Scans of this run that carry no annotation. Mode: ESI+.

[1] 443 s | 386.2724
368.2583 = 100.0
369.2644 = 23.6
370.2664 = 18.8
356.2203 = 10.3
386.2702 = 7.7
171.9769 = 4.9

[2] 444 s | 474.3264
196.0596 = 100.0
178.0500 = 71.4
160.0388 = 39.7
197.0630 = 10.5
134.0592 = 10.4
132.0439 = 8.1
153.0418 = 6.5
179.0520 = 6.4
161.0429 = 4.0

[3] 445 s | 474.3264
196.0599 = 100.0
178.0493 = 74.4
160.0385 = 42.8
134.0592 = 12.9
197.0625 = 10.7
132.0441 = 7.7
179.0526 = 7.6
153.0414 = 6.8
161.0421 = 5.2

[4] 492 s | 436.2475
392.2545 = 100.0
436.2458 = 36.2
393.2592 = 30.1
394.2620 = 6.5
410.2661 = 6.1
184.8898 = 4.3

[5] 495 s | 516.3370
160.0384 = 100.0
178.0496 = 89.5
134.0592 = 63.9
238.0719 = 55.8
132.0426 = 22.5
196.0595 = 17.1
161.0400 = 5.6
104.0495 = 4.9
179.0543 = 4.7
81.0685 = 4.6
426.2557 = 4.3

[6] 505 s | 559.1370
559.1295 = 100.0
301.2119 = 15.1
357.0675 = 5.0
224.0736 = 4.2

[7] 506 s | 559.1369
559.1295 = 100.0
357.0643 = 2.6
225.0601 = 2.5
283.0482 = 2.2
557.4514 = 2.0
301.0588 = 1.9
211.0928 = 1.8
300.0700 = 1.7
225.0401 = 1.6

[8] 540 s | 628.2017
355.0688 = 100.0
223.0624 = 53.9
356.0712 = 36.4
299.0614 = 30.8
285.0089 = 28.0
73.0463 = 26.1
359.0268 = 26.1
224.0635 = 18.6
371.1012 = 15.0
429.0853 = 13.1
372.1057 = 12.5
281.0495 = 10.8
301.0571 = 10.0
225.0429 = 9.8

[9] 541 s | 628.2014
355.0699 = 100.0
223.0650 = 53.6
299.0637 = 52.7
371.0996 = 46.1
356.0692 = 45.6
285.0078 = 25.3
625.0535 = 23.1
359.0376 = 21.1
300.0580 = 19.8
372.1021 = 19.1
73.0466 = 17.8
281.0546 = 16.0
429.0901 = 14.6
297.0855 = 12.1

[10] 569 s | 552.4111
166.0487 = 100.0
550.6281 = 34.4
148.0389 = 26.8
168.0613 = 14.1
167.0548 = 8.4
149.0401 = 5.0

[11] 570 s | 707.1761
707.1682 = 100.0
357.0620 = 2.6
358.0716 = 2.5
301.0611 = 2.1
356.0724 = 2.1
287.0024 = 1.9
355.0671 = 1.9
361.0229 = 1.9
223.0667 = 1.7
224.0629 = 1.6
431.0904 = 1.6
73.0473 = 1.5
372.0997 = 1.4
64.9773 = 1.2

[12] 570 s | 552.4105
166.0494 = 100.0
148.0382 = 48.3
550.6255 = 35.5
167.0532 = 10.6
168.0581 = 7.7
149.0418 = 5.9

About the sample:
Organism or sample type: Homo sapiens
MS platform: maXis
Preparation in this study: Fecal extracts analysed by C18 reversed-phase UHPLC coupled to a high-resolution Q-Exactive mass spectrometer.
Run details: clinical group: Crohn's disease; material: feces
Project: IBD Severity Part 2 Human Samples
Repository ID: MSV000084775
